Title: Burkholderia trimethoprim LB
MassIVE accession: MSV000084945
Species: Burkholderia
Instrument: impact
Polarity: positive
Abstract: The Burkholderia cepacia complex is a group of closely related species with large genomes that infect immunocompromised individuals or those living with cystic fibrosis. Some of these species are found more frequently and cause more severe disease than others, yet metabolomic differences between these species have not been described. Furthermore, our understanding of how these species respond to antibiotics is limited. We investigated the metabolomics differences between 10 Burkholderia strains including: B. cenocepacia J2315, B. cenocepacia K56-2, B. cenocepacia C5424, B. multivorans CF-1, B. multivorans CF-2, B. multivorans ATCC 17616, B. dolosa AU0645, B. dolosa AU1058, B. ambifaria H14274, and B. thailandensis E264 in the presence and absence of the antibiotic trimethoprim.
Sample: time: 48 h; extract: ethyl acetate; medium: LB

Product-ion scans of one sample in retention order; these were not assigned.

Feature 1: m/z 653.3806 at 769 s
375.2502;18
376.2541;4
567.2769;1
595.3805;5
596.3835;1
653.3859;100

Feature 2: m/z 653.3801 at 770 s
375.2495;12
376.2521;2
567.2774;1
595.3811;4
596.3810;2
653.3850;100

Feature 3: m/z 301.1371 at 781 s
81.0695;6
86.0598;6
95.0858;8
109.1007;6
133.1004;5
211.2051;19
285.2426;11
301.1406;100

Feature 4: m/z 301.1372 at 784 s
81.0700;5
85.1012;4
95.0855;9
109.1013;5
211.2055;13
285.2421;11
301.1406;100

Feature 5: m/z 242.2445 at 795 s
102.0913;5
120.0806;5
242.2480;100

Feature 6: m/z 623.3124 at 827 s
268.0713;5
273.0981;6
296.1011;10
324.1331;10
345.1382;5
352.1635;8
422.2051;100
422.7070;45
423.2072;12
423.2495;7

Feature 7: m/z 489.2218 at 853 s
105.0698;100
106.0733;11
119.0488;14
121.0651;5
249.1123;9
489.2259;5

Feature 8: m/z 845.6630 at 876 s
350.2574;100
350.7593;42
351.2602;11
351.7604;2
359.2624;3
515.3957;38
515.8972;23
516.3984;9
516.8984;2
680.5347;2

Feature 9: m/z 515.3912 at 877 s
112.0275;24
131.0013;13
223.0483;20
231.1425;36
295.1941;17
313.2045;12
350.2573;100
350.7588;38
387.2415;15
515.3956;37

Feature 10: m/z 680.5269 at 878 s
231.1423;13
350.2574;81
350.7592;33
351.2606;8
353.2656;100
354.2693;17
387.2415;3
515.3958;33
515.8974;22
516.3990;8

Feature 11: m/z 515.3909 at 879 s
112.0279;27
131.0011;11
223.0484;19
231.1424;35
295.1946;15
313.2050;13
350.2573;100
350.7590;40
387.2418;16
515.3950;36

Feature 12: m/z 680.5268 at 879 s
231.1423;14
350.2574;77
350.7592;34
351.2603;8
353.2656;100
354.2693;17
387.2417;3
515.3953;36
515.8974;23
516.3989;8

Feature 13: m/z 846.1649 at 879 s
350.2571;100
350.7590;41
351.2601;11
351.7613;2
359.2626;3
515.3959;34
515.8976;23
516.3988;7
516.9011;2
680.5345;2

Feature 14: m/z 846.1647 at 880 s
350.2573;100
350.7591;43
351.2606;11
351.7610;2
359.2625;3
515.3956;36
515.8975;24
516.3997;9
516.9002;2
680.5338;2

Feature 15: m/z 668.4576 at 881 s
142.0257;100
163.1482;7
191.1779;6
650.4536;66
651.4583;28
668.4636;57

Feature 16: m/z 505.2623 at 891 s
123.1161;8
124.1117;25
136.0520;100
137.0550;6
138.0491;18
162.0676;4
218.1300;3
505.2670;46

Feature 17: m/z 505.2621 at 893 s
123.1165;5
124.1114;24
136.0519;100
137.0557;5
138.0493;23
218.1309;4
505.2671;41

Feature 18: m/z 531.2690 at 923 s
119.0851;100
120.0886;10
133.0638;14
263.1275;5
531.2736;12

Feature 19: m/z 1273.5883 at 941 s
581.2435;14
582.2466;4
637.3062;100
638.3098;35
639.3130;7
1273.6042;40

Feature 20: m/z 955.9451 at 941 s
525.1806;3
581.2439;30
582.2474;9
637.3060;100
638.3094;35
639.3121;8

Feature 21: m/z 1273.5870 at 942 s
581.2432;14
582.2473;4
637.3064;100
638.3094;34
639.3121;7
1273.6029;31

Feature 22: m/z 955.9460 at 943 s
525.1808;3
581.2434;32
582.2466;9
637.3055;100
638.3089;37
639.3120;8

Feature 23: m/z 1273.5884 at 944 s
581.2438;19
582.2468;5
637.3062;100
638.3099;42
639.3130;8
1273.6023;28

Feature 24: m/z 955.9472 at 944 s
525.1802;3
581.2431;32
582.2458;10
583.2496;2
637.3056;100
638.3091;36
639.3122;7

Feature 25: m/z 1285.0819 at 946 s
581.2435;12
637.3052;100
638.3077;34
659.2879;71
660.2921;25
966.9461;13
1273.6005;40
1274.6041;31
1275.6067;11
1285.0922;21

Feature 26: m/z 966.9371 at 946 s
300.2760;7
581.2444;33
582.2463;11
637.3060;100
638.3092;35
639.3124;9
659.2878;77
660.2925;25
661.2941;6
966.9462;88

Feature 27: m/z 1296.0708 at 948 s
637.3061;5
659.2866;100
660.2902;35
661.2921;7
977.4349;19
977.9363;23
978.4387;12
1293.0768;7
1293.5812;9
1296.0836;39

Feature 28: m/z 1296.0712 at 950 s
659.2867;100
660.2904;34
661.2925;7
977.4336;23
977.9360;25
978.4378;15
978.9415;6
1293.0770;6
1293.5842;7
1296.0845;44

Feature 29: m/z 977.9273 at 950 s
637.3073;5
638.3050;2
659.2868;100
660.2900;35
661.2940;7
931.4868;2
974.4240;3
974.9273;8
975.4344;6
977.9371;88

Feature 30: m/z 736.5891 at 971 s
245.1586;3
378.2892;35
378.7906;18
379.2916;5
381.2971;100
382.3006;19
383.3021;2
557.4419;21
557.9433;14
558.4449;5

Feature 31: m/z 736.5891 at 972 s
245.1587;5
378.2891;35
378.7912;17
379.2921;5
381.2972;100
382.3007;17
557.4427;20
557.9437;15
558.4459;6

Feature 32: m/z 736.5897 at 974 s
245.1583;4
378.2883;38
378.7903;19
379.2910;5
381.2968;100
382.3003;18
557.4419;21
557.9435;13
558.4457;6

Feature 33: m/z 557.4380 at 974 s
112.0278;31
131.0013;12
223.0489;27
245.1582;67
323.2252;11
341.2360;16
378.2877;100
378.7894;44
415.2732;21
557.4425;69

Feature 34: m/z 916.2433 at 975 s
378.2885;100
378.7903;50
379.2913;11
379.7919;4
557.4419;53
557.9434;39
558.4460;16
558.9469;5
736.5963;4
737.0999;5

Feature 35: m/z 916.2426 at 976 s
378.2891;100
378.7909;46
379.2933;14
379.7939;3
557.4429;54
557.9449;39
558.4460;14
558.9479;4
736.5963;5
737.0991;4

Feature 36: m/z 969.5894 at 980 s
496.2943;100
497.2976;25
498.3011;4
969.5984;26

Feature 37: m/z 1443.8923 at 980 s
496.2950;100
497.2980;32
498.3010;5
969.5988;40
970.6021;24
971.6053;7

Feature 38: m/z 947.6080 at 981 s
306.1251;6
362.1874;77
363.1907;18
418.2501;87
419.2529;19
474.3122;100
475.3160;29
475.3752;3
476.3197;4
947.6157;27

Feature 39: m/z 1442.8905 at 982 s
496.2943;100
497.2979;29
498.3025;4
969.5984;42
970.6024;24
971.6053;8

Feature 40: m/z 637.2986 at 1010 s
83.0495;5
147.1165;20
163.0149;3
260.9906;10
307.1099;4
337.0242;32
338.0261;3
393.0866;37
394.0885;8
637.3055;100

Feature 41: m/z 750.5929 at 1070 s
189.0148;3
301.1412;13
302.1459;2
413.2664;100
414.2693;25
415.2737;3

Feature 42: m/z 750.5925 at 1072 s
189.0167;4
301.1416;14
302.1440;3
413.2661;100
414.2697;23
415.2747;3

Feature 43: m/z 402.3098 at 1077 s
82.0645;4
118.0412;100
119.0449;7
120.0387;15
402.3123;18

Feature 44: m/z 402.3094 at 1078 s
82.0649;4
118.0411;100
119.0445;7
120.0385;16
402.3116;19

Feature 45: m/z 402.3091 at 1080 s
82.0653;5
118.0414;100
119.0453;5
120.0385;16
402.3133;17

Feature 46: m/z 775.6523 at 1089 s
388.3334;100
389.3366;21
390.3314;23

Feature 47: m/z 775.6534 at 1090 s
388.3332;100
389.3366;21
390.3308;22
391.3324;2

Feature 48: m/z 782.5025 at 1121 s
217.1581;16
219.1737;100
220.1769;11
260.1642;31
261.1685;5
303.1689;9
346.1759;14
782.5085;22

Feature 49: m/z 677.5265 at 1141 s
95.0853;5
109.1012;4
211.2048;7
285.2413;6
321.2403;9
377.2673;4
539.4670;12
540.4702;5
677.5311;100

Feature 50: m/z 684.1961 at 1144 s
73.0470;68
147.0648;44
149.0449;30
221.0838;51
225.0429;33
341.0179;52
355.0707;36
359.0283;50
429.0887;56
684.2028;100

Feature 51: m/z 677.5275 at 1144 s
71.0861;5
95.0857;5
97.1021;6
211.2066;8
285.2428;7
321.2408;13
377.2667;8
539.4666;17
540.4711;7
677.5333;100

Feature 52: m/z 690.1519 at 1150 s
73.0470;14
95.0851;7
147.0652;6
221.0844;9
223.0808;8
343.0150;11
357.0667;7
431.0857;9
688.1993;29
690.1599;100

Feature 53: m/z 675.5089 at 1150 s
321.2400;10
539.4653;5
675.5164;100

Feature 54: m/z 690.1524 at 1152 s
73.0467;21
95.0855;8
432.0872;11
551.4650;9
688.1986;40
690.1579;100

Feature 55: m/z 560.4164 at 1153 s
218.1274;8
291.1152;12
293.1352;13
294.1380;3
347.1760;51
348.1798;9
403.2399;100
404.2437;21
459.3031;7
515.3624;8

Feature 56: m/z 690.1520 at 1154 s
73.0470;17
147.0659;7
149.0449;9
221.0832;7
343.0176;7
361.0283;8
432.0884;10
433.0829;10
688.1989;34
690.1594;100

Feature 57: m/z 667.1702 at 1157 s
73.0470;56
147.0650;28
149.0441;27
221.0839;36
239.0947;20
341.0170;34
355.0693;37
359.0278;34
429.0879;100
430.0880;43

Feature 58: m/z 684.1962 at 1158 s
73.0466;100
147.0649;63
149.0441;52
221.0836;80
225.0423;45
341.0169;92
355.0692;48
359.0277;70
429.0880;56
684.2007;98

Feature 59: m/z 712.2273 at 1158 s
119.0856;4
712.2334;100

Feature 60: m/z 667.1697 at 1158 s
73.0467;49
147.0650;26
149.0443;25
221.0831;33
341.0169;34
355.0691;39
359.0278;32
429.0876;100
430.0891;37
431.0864;20

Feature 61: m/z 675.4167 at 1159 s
124.0868;2
675.4224;100

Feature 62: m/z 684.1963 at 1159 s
73.0468;90
147.0650;56
149.0445;48
207.0315;40
221.0836;72
341.0174;79
355.0694;43
359.0284;57
429.0879;48
684.2011;100

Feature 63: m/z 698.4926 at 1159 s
91.0540;2
111.0436;5
119.0851;100
120.0884;8
129.0543;7
133.0639;2
135.0801;4
653.4392;11
654.4426;5
698.4976;24

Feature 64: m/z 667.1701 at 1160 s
73.0468;49
147.0651;28
149.0445;23
221.0832;33
225.0415;19
341.0176;31
355.0694;38
359.0280;30
429.0871;100
430.0891;43

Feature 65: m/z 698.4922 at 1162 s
91.0541;3
111.0434;5
119.0851;100
120.0882;9
129.0541;5
133.0644;2
135.0794;5
653.4396;11
654.4432;5
698.4963;25

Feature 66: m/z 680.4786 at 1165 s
73.0468;92
147.0652;61
149.0444;52
221.0840;72
225.0425;51
341.0170;74
355.0691;58
359.0291;100
429.0891;84
680.4855;68

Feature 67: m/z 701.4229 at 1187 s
565.4827;4
701.4314;100

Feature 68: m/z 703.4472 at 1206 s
565.4830;3
703.4546;100

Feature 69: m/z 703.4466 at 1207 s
95.0854;2
565.4816;3
703.4544;100

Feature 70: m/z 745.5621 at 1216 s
151.0835;16
152.0676;4
433.3028;57
434.3065;16
745.5689;100

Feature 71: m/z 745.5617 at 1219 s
151.0838;16
152.0674;3
197.0887;6
433.3043;64
434.3062;16
745.5691;100

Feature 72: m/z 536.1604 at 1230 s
73.0469;51
147.0653;65
149.0447;67
221.0845;20
281.0510;97
282.0515;24
299.0615;100
300.0627;22
503.1080;30
536.1675;19

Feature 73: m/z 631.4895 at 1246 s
362.1874;9
418.2500;37
419.2547;9
474.3128;100
475.3157;30
530.3748;22
531.3787;7
586.4367;84
587.4406;33
588.4438;5

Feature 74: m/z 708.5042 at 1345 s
439.2023;28
440.2066;8
495.2648;100
496.2690;35
551.3273;47
552.3321;17
607.3898;12
663.4509;46
664.4541;18
708.5091;58

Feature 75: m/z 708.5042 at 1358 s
439.2038;29
440.2072;7
495.2665;100
496.2700;33
551.3293;47
552.3333;17
607.3918;11
663.4536;42
664.4565;17
708.5114;54

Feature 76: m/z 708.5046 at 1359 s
439.2052;27
440.2084;7
495.2677;100
496.2711;31
551.3304;51
552.3339;15
607.3920;14
663.4560;58
664.4590;25
708.5134;78

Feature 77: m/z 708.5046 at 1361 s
439.2034;29
495.2666;100
496.2698;33
551.3297;52
552.3329;19
607.3931;12
608.3953;6
663.4539;65
664.4577;26
708.5115;80

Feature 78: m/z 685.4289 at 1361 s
115.0865;1
685.4356;100

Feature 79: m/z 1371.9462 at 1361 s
607.3911;8
608.3975;4
663.4548;51
664.4564;26
665.4595;6
708.5110;100
709.5148;49
710.5185;11
1371.9583;5

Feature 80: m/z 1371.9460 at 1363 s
607.3907;12
608.3944;3
663.4541;66
664.4570;29
665.4608;6
708.5113;100
709.5146;48
710.5182;10
1371.9596;5

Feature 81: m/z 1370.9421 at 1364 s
607.3917;10
608.3937;4
663.4528;51
664.4567;23
665.4594;4
708.5098;100
709.5125;48
710.5184;10
1370.9500;5
